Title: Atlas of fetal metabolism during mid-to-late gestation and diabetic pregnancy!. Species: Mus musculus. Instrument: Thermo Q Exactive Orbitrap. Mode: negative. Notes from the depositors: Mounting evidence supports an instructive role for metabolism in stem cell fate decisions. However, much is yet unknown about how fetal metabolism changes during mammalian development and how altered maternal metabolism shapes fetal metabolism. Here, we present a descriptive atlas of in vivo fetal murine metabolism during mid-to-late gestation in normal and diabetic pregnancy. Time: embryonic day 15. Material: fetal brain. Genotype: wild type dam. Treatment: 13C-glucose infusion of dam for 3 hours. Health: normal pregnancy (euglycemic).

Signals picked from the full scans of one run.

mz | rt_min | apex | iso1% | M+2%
196.027 | 7.60 | 5.5e4 | - | -
265.019 | 7.60 | 4.5e4 | - | -
173.990 | 7.60 | 2.8e4 | - | -
482.106 | 7.65 | 2.1e5 | - | -
382.548 | 7.65 | 2.0e5 | - | -
278.032 | 7.65 | 1.9e5 | - | -
401.055 | 7.65 | 1.7e5 | - | -
174.963 | 7.65 | 1.6e5 | - | -
766.104 | 7.65 | 1.2e5 | - | -
481.098 | 7.65 | 9.9e4 | - | -
306.015 | 7.65 | 9.5e4 | - | -
254.696 | 7.65 | 9.2e4 | - | -
339.083 | 7.65 | 6.2e4 | - | -
306.035 | 7.65 | 5.1e4 | - | -
324.092 | 7.65 | 4.3e4 | - | -
306.093 | 7.70 | 2.1e5 | - | -
613.157 | 7.70 | 1.9e5 | - | -
264.108 | 7.70 | 1.8e5 | - | -
306.089 | 7.70 | 1.7e5 | - | -
328.056 | 7.70 | 1.2e5 | - | -
306.129 | 7.70 | 8.1e4 | - | -
393.046 | 7.70 | 7.5e4 | - | -
462.090 | 7.70 | 7.5e4 | - | -
293.041 | 7.70 | 6.3e4 | - | -
76.519 | 7.70 | 6.3e4 | - | -
306.098 | 7.70 | 6.2e4 | - | -
238.107 | 7.70 | 3.9e4 | - | -
161.055 | 7.70 | 3.0e4 | - | -
104.061 | 7.75 | 2.1e5 | - | -
307.113 | 7.75 | 2.1e5 | - | -
614.154 | 7.75 | 1.5e5 | 33 | -
272.087 | 7.75 | 1.5e5 | - | -
328.126 | 7.75 | 1.2e5 | - | -
339.061 | 7.75 | 1.2e5 | - | -
166.016 | 7.75 | 1.1e5 | - | -
289.069 | 7.75 | 1.1e5 | - | -
444.169 | 7.75 | 1.1e5 | - | -
353.071 | 7.75 | 8.6e4 | - | -
263.008 | 7.75 | 7.9e4 | - | -
153.531 | 7.75 | 6.2e4 | - | -
295.092 | 7.75 | 5.7e4 | - | -
130.999 | 7.75 | 5.2e4 | - | -
358.089 | 7.75 | 4.8e4 | - | -
276.109 | 7.75 | 4.7e4 | - | -
218.029 | 7.75 | 4.6e4 | - | -
214.080 | 7.75 | 4.1e4 | - | -
143.044 | 7.75 | 3.5e4 | - | -
91.038 | 7.75 | 3.5e4 | - | -
166.042 | 7.75 | 3.0e4 | - | -
313.127 | 7.80 | 1.9e5 | - | -
320.060 | 7.80 | 1.5e5 | 28 | -
133.050 | 7.80 | 1.2e5 | - | -
145.996 | 7.80 | 1.1e5 | - | -
165.057 | 7.80 | 9.7e4 | - | -
281.044 | 7.80 | 9.5e4 | - | -
271.059 | 7.80 | 8.1e4 | - | -
291.076 | 7.80 | 7.6e4 | - | -
306.217 | 7.80 | 7.3e4 | - | -
99.043 | 7.80 | 7.0e4 | - | -
469.123 | 7.80 | 5.3e4 | - | -
357.132 | 7.80 | 5.2e4 | - | -
704.195 | 7.80 | 5.1e4 | - | -
96.977 | 7.80 | 5.0e4 | - | -
144.065 | 7.80 | 4.5e4 | - | -
170.044 | 7.80 | 4.1e4 | - | -
294.074 | 7.80 | 3.7e4 | - | -
236.029 | 7.80 | 3.3e4 | - | -
249.148 | 7.80 | 3.1e4 | - | -
122.031 | 7.80 | 2.7e4 | - | -
146.036 | 7.85 | 1.7e5 | - | -
361.099 | 7.85 | 1.4e5 | 34 | -
134.033 | 7.85 | 1.3e5 | - | -
148.044 | 7.85 | 1.3e5 | - | -
293.098 | 7.85 | 1.3e5 | - | -
152.000 | 7.85 | 1.2e5 | - | -
148.057 | 7.85 | 8.4e4 | - | -
204.050 | 7.85 | 8.3e4 | - | -
544.164 | 7.85 | 6.6e4 | - | -
672.204 | 7.85 | 5.8e4 | - | -
429.102 | 7.85 | 4.6e4 | - | -
258.037 | 7.85 | 4.2e4 | - | -
820.257 | 7.85 | 4.2e4 | - | -
105.054 | 7.85 | 3.7e4 | - | -
168.023 | 7.85 | 3.7e4 | - | -
475.144 | 7.85 | 3.5e4 | - | -
140.010 | 7.85 | 3.4e4 | - | -
138.978 | 7.85 | 3.3e4 | - | -
243.954 | 7.85 | 3.1e4 | - | -
84.044 | 7.85 | 2.9e4 | - | -
302.053 | 7.85 | 2.6e4 | - | -
144.109 | 7.85 | 2.5e4 | - | -
168.026 | 7.89 | 2.1e5 | - | -
247.092 | 7.89 | 1.8e5 | - | -
244.017 | 7.89 | 1.4e5 | - | -
244.068 | 7.89 | 1.4e5 | - | -
226.047 | 7.89 | 1.3e5 | - | -
476.162 | 7.89 | 1.3e5 | 49 | -
295.104 | 7.89 | 7.9e4 | - | -
351.092 | 7.89 | 7.7e4 | - | -
105.064 | 7.89 | 7.2e4 | - | -
637.189 | 7.89 | 6.9e4 | - | -
135.038 | 7.89 | 6.8e4 | - | -
180.950 | 7.89 | 6.2e4 | - | -
478.169 | 7.89 | 6.0e4 | - | -
96.981 | 7.89 | 5.9e4 | - | -
149.048 | 7.89 | 5.5e4 | - | -
287.100 | 7.89 | 4.9e4 | - | -
337.126 | 7.89 | 4.9e4 | - | -
96.955 | 7.89 | 4.9e4 | - | -
266.040 | 7.89 | 4.3e4 | - | -
304.113 | 7.89 | 2.8e4 | - | -
88.002 | 7.89 | 2.7e4 | - | -
145.997 | 7.94 | 1.8e5 | 15 | -
98.972 | 7.94 | 1.6e5 | - | -
148.045 | 7.94 | 1.4e5 | - | -
548.187 | 7.94 | 1.3e5 | - | -
659.227 | 7.94 | 1.2e5 | - | -
661.234 | 7.94 | 1.1e5 | 38 | -
146.057 | 7.94 | 1.0e5 | - | -
695.240 | 7.94 | 9.7e4 | 37 | -
294.050 | 7.94 | 9.5e4 | - | -
242.078 | 7.94 | 8.9e4 | - | -
660.231 | 7.94 | 8.8e4 | - | -
245.055 | 7.94 | 8.4e4 | - | -
512.174 | 7.94 | 7.9e4 | - | -
315.079 | 7.94 | 6.2e4 | - | -
250.092 | 7.94 | 5.9e4 | - | -
169.029 | 7.94 | 5.8e4 | - | -
842.293 | 7.94 | 5.5e4 | - | -
843.295 | 7.94 | 5.2e4 | 68 | -
170.033 | 7.94 | 5.2e4 | - | -
167.033 | 7.94 | 5.0e4 | - | -
423.027 | 7.94 | 5.0e4 | - | -
209.068 | 7.94 | 4.9e4 | - | -
349.118 | 7.94 | 4.6e4 | - | -
819.257 | 7.94 | 4.5e4 | - | -
267.071 | 7.94 | 4.2e4 | - | -
72.007 | 7.94 | 3.3e4 | - | -
118.950 | 7.94 | 3.2e4 | - | -
158.125 | 7.94 | 3.1e4 | - | -
174.008 | 7.99 | 2.0e5 | - | -
146.023 | 7.99 | 1.9e5 | - | -
96.972 | 7.99 | 1.1e5 | - | -
146.069 | 7.99 | 8.8e4 | - | -
96.960 | 7.99 | 5.4e4 | - | -
146.030 | 7.99 | 4.7e4 | - | -
317.086 | 7.99 | 4.6e4 | - | -
308.061 | 7.99 | 4.0e4 | - | -
174.070 | 8.04 | 1.7e5 | - | -
146.051 | 8.04 | 1.5e5 | - | -
272.053 | 8.04 | 1.1e5 | - | -
343.089 | 8.04 | 1.1e5 | - | -
96.993 | 8.04 | 8.3e4 | - | -
357.153 | 8.04 | 7.9e4 | - | -
343.125 | 8.04 | 7.8e4 | - | -
132.068 | 8.04 | 5.8e4 | - | -
687.222 | 8.04 | 4.1e4 | - | -
392.094 | 8.04 | 3.8e4 | - | -
213.015 | 8.04 | 3.2e4 | - | -
241.216 | 8.04 | 2.7e4 | - | -
321.085 | 8.04 | 2.5e4 | - | -
315.094 | 8.10 | 1.8e5 | 35 | -
178.053 | 8.10 | 8.5e4 | - | -
132.011 | 8.10 | 7.9e4 | - | -
132.034 | 8.10 | 7.5e4 | - | -
155.064 | 8.10 | 6.8e4 | - | -
382.098 | 8.10 | 6.4e4 | - | -
244.096 | 8.10 | 4.8e4 | - | -
374.084 | 8.10 | 4.5e4 | - | -
304.077 | 8.10 | 4.1e4 | - | -
133.025 | 8.10 | 3.8e4 | - | -
301.063 | 8.10 | 3.5e4 | - | -
157.060 | 8.10 | 2.7e4 | - | -
113.059 | 8.10 | 1.9e4 | - | -
174.072 | 8.15 | 2.0e5 | - | -
174.052 | 8.15 | 1.7e5 | - | -
397.127 | 8.15 | 9.7e4 | - | -
142.049 | 8.15 | 6.7e4 | - | -
236.076 | 8.15 | 6.3e4 | - | -
243.097 | 8.15 | 4.0e4 | - | -
116.045 | 8.15 | 3.4e4 | - | -
86.023 | 8.15 | 1.8e4 | - | -
283.097 | 8.20 | 9.8e4 | - | -
196.021 | 8.20 | 8.6e4 | - | -
159.028 | 8.20 | 7.2e4 | - | -
154.010 | 8.20 | 6.5e4 | - | -
329.058 | 8.20 | 6.0e4 | - | -
131.988 | 8.20 | 4.2e4 | - | -
296.081 | 8.20 | 3.5e4 | - | -
94.991 | 8.20 | 3.4e4 | - | -
182.946 | 8.20 | 2.7e4 | - | -
287.048 | 8.20 | 2.7e4 | - | -
385.126 | 8.20 | 2.6e4 | - | -
129.001 | 8.20 | 1.7e4 | - | -
134.959 | 8.20 | 1.6e4 | - | -
127.013 | 8.20 | 1.5e4 | - | -
162.039 | 8.25 | 1.2e5 | - | -
354.070 | 8.25 | 1.2e5 | - | -
620.134 | 8.25 | 7.5e4 | - | -
662.145 | 8.25 | 7.2e4 | - | -
670.162 | 8.25 | 6.2e4 | - | -
260.022 | 8.25 | 5.3e4 | - | -
191.008 | 8.25 | 5.3e4 | - | -
268.085 | 8.25 | 4.1e4 | - | -
190.988 | 8.25 | 3.7e4 | - | -
147.008 | 8.25 | 2.9e4 | - | -
220.145 | 8.25 | 2.7e4 | - | -
112.010 | 8.25 | 2.5e4 | - | -
416.024 | 8.25 | 2.5e4 | - | -
498.100 | 8.25 | 2.3e4 | - | -
346.100 | 8.25 | 2.3e4 | - | -
100.039 | 8.25 | 1.9e4 | - | -
91.029 | 8.25 | 1.8e4 | - | -
147.075 | 8.25 | 1.8e4 | - | -
269.211 | 8.25 | 1.5e4 | - | -
349.062 | 8.30 | 1.8e5 | - | -
549.097 | 8.30 | 1.1e5 | - | -
274.103 | 8.30 | 1.1e5 | - | -
659.110 | 8.30 | 1.0e5 | - | -
192.986 | 8.30 | 8.3e4 | - | -
182.954 | 8.30 | 7.1e4 | - | -
162.021 | 8.30 | 7.0e4 | - | -
206.011 | 8.30 | 7.0e4 | - | -
558.061 | 8.30 | 6.4e4 | - | -
478.087 | 8.30 | 6.4e4 | - | -
307.052 | 8.30 | 5.4e4 | - | -
341.107 | 8.30 | 5.4e4 | - | -
318.057 | 8.30 | 4.9e4 | - | -
149.032 | 8.30 | 4.2e4 | - | -
304.059 | 8.30 | 4.0e4 | - | -
144.028 | 8.30 | 3.5e4 | - | -
290.032 | 8.30 | 3.4e4 | - | -
208.045 | 8.30 | 3.0e4 | - | -
530.103 | 8.30 | 3.0e4 | - | -
131.022 | 8.30 | 2.6e4 | - | -
152.979 | 8.30 | 1.9e4 | - | -
346.029 | 8.35 | 1.5e5 | - | -
409.041 | 8.35 | 8.0e4 | - | -
83.012 | 8.35 | 7.0e4 | - | -
191.009 | 8.35 | 6.1e4 | - | -
337.040 | 8.35 | 5.4e4 | - | -
355.050 | 8.35 | 5.3e4 | - | -
96.976 | 8.35 | 5.1e4 | - | -
248.982 | 8.35 | 5.0e4 | - | -
191.047 | 8.35 | 5.0e4 | - | -
224.022 | 8.35 | 4.9e4 | - | -
171.029 | 8.35 | 4.7e4 | - | -
170.999 | 8.35 | 4.3e4 | - | -
130.997 | 8.35 | 4.1e4 | - | -
194.011 | 8.35 | 3.2e4 | - | -
190.991 | 8.35 | 2.7e4 | - | -
391.031 | 8.35 | 2.4e4 | - | -
247.047 | 8.35 | 2.2e4 | - | -
408.044 | 8.35 | 2.1e4 | - | -
229.081 | 8.40 | 1.1e5 | - | -
698.132 | 8.40 | 9.4e4 | - | -
427.051 | 8.40 | 8.8e4 | - | -
203.066 | 8.40 | 8.1e4 | - | -
385.049 | 8.40 | 6.8e4 | - | -
150.993 | 8.40 | 5.3e4 | - | -
144.005 | 8.40 | 3.3e4 | - | -
317.110 | 8.40 | 2.7e4 | - | -
239.015 | 8.40 | 2.4e4 | - | -
151.038 | 8.40 | 1.5e4 | - | -
119.024 | 8.46 | 1.4e5 | - | -
393.093 | 8.46 | 1.1e5 | - | -
443.044 | 8.46 | 9.3e4 | - | -
517.109 | 8.46 | 6.3e4 | - | -
421.114 | 8.46 | 5.3e4 | - | -
362.030 | 8.46 | 5.0e4 | - | -
313.002 | 8.46 | 4.4e4 | - | -
533.063 | 8.46 | 3.6e4 | - | -
288.004 | 8.46 | 2.5e4 | - | -
425.036 | 8.46 | 2.4e4 | - | -
294.992 | 8.46 | 2.3e4 | - | -
166.021 | 8.46 | 2.1e4 | - | -
171.039 | 8.51 | 1.8e5 | - | -
130.060 | 8.51 | 1.8e5 | - | -
253.049 | 8.51 | 1.8e5 | - | -
612.091 | 8.51 | 1.5e5 | 26 | -
211.024 | 8.51 | 1.3e5 | - | -
611.087 | 8.51 | 1.1e5 | - | -
189.050 | 8.51 | 7.8e4 | - | -
628.053 | 8.51 | 7.2e4 | - | -
515.053 | 8.51 | 4.0e4 | - | -
417.050 | 8.51 | 2.8e4 | - | -
147.010 | 8.51 | 2.5e4 | - | -
381.201 | 8.51 | 1.4e4 | - | -
465.999 | 8.56 | 2.0e5 | 24 | 15
562.080 | 8.56 | 1.2e5 | - | -
166.013 | 8.56 | 1.1e5 | - | -
364.026 | 8.56 | 7.7e4 | - | -
171.999 | 8.56 | 7.4e4 | - | -
120.028 | 8.56 | 7.2e4 | - | -
373.027 | 8.56 | 7.1e4 | - | -
448.002 | 8.56 | 6.9e4 | - | -
447.988 | 8.56 | 5.2e4 | - | -
319.042 | 8.56 | 4.6e4 | - | -
400.053 | 8.56 | 4.1e4 | - | -
150.038 | 8.56 | 3.9e4 | - | -
606.030 | 8.56 | 3.9e4 | - | -
158.923 | 8.56 | 3.4e4 | - | -
131.024 | 8.56 | 2.6e4 | - | -
156.065 | 8.56 | 2.5e4 | - | -
431.036 | 8.56 | 2.4e4 | - | -
339.055 | 8.56 | 2.3e4 | - | -
274.040 | 8.56 | 2.3e4 | - | -
503.996 | 8.56 | 2.2e4 | - | -
224.081 | 8.56 | 2.1e4 | - | -
187.096 | 8.56 | 1.9e4 | - | -
243.026 | 8.61 | 1.5e5 | - | -
115.049 | 8.61 | 1.2e5 | - | -
193.026 | 8.61 | 9.7e4 | - | -
429.029 | 8.61 | 7.8e4 | 36 | -
290.966 | 8.61 | 7.5e4 | - | -
202.070 | 8.61 | 6.7e4 | - | -
212.506 | 8.61 | 6.1e4 | - | -
312.024 | 8.61 | 5.8e4 | - | -
514.046 | 8.61 | 5.0e4 | - | -
122.023 | 8.61 | 3.8e4 | - | -
589.021 | 8.61 | 2.9e4 | - | -
182.973 | 8.61 | 2.5e4 | - | -
185.080 | 8.61 | 2.1e4 | - | -
106.505 | 8.61 | 2.0e4 | - | -
184.987 | 8.61 | 1.9e4 | - | -
144.065 | 8.61 | 1.9e4 | - | -
492.064 | 8.67 | 2.1e5 | - | -
139.993 | 8.67 | 2.0e5 | - | -
398.128 | 8.67 | 1.5e5 | - | -
567.038 | 8.67 | 1.3e5 | - | -
140.053 | 8.67 | 1.2e5 | - | -
708.056 | 8.67 | 9.0e4 | - | -
633.082 | 8.67 | 8.4e4 | - | -
323.076 | 8.67 | 7.9e4 | - | -
140.017 | 8.67 | 7.6e4 | - | -
260.087 | 8.67 | 7.4e4 | - | -
849.075 | 8.67 | 7.4e4 | - | -
774.101 | 8.67 | 7.0e4 | - | -
915.120 | 8.67 | 5.9e4 | - | -
888.108 | 8.67 | 4.8e4 | - | -
426.044 | 8.67 | 3.2e4 | - | -
539.146 | 8.67 | 3.0e4 | - | -
464.045 | 8.67 | 2.6e4 | - | -
464.094 | 8.67 | 2.6e4 | - | -
310.008 | 8.67 | 2.4e4 | - | -
254.052 | 8.67 | 2.4e4 | - | -
350.047 | 8.67 | 2.3e4 | - | -
156.101 | 8.67 | 1.8e4 | - | -
219.976 | 8.72 | 1.9e5 | - | -
467.088 | 8.72 | 8.1e4 | - | -
233.076 | 8.72 | 7.6e4 | - | -
240.017 | 8.72 | 5.3e4 | - | -
454.569 | 8.72 | 4.0e4 | 44 | -
276.082 | 8.72 | 3.9e4 | - | -
990.093 | 8.72 | 3.7e4 | - | -
172.023 | 8.72 | 3.2e4 | - | -
95.960 | 8.72 | 2.3e4 | - | -
135.023 | 8.72 | 2.0e4 | - | -
250.143 | 8.72 | 1.9e4 | - | -
136.990 | 8.72 | 1.9e4 | - | -
307.149 | 8.72 | 1.8e4 | - | -
178.902 | 8.72 | 1.7e4 | - | -
170.081 | 8.72 | 1.7e4 | - | -
140.016 | 8.77 | 2.1e5 | - | -
845.103 | 8.77 | 2.1e5 | - | -
161.992 | 8.77 | 2.0e5 | - | -
141.007 | 8.77 | 1.5e5 | - | -
351.098 | 8.77 | 1.3e5 | - | -
340.995 | 8.77 | 1.2e5 | - | -
295.080 | 8.77 | 1.1e5 | - | -
167.995 | 8.77 | 1.1e5 | - | -
585.049 | 8.77 | 1.0e5 | - | -
986.121 | 8.77 | 9.7e4 | - | -
726.066 | 8.77 | 7.1e4 | - | -
140.019 | 8.77 | 5.7e4 | - | -
867.084 | 8.77 | 5.7e4 | - | -
180.003 | 8.77 | 5.6e4 | - | -
190.034 | 8.77 | 5.3e4 | - | -
179.990 | 8.77 | 4.6e4 | - | -
195.968 | 8.77 | 4.1e4 | - | -
172.956 | 8.77 | 3.9e4 | - | -
464.003 | 8.77 | 3.5e4 | - | -
302.999 | 8.77 | 3.2e4 | - | -
332.037 | 8.77 | 2.9e4 | - | -
264.035 | 8.77 | 2.6e4 | - | -
177.966 | 8.77 | 2.2e4 | - | -
448.110 | 8.77 | 2.0e4 | - | -
116.078 | 8.77 | 1.9e4 | - | -
219.061 | 8.82 | 2.0e5 | - | -
102.026 | 8.82 | 1.9e5 | - | -
140.026 | 8.82 | 1.4e5 | - | -
407.105 | 8.82 | 1.4e5 | - | -
347.038 | 8.82 | 1.2e5 | 22 | -
140.031 | 8.82 | 1.2e5 | - | -
303.093 | 8.82 | 9.3e4 | - | -
103.029 | 8.82 | 7.7e4 | - | -
223.992 | 8.82 | 6.3e4 | - | -
447.093 | 8.82 | 5.8e4 | - | -
201.050 | 8.82 | 5.4e4 | - | -
362.077 | 8.82 | 5.3e4 | - | -
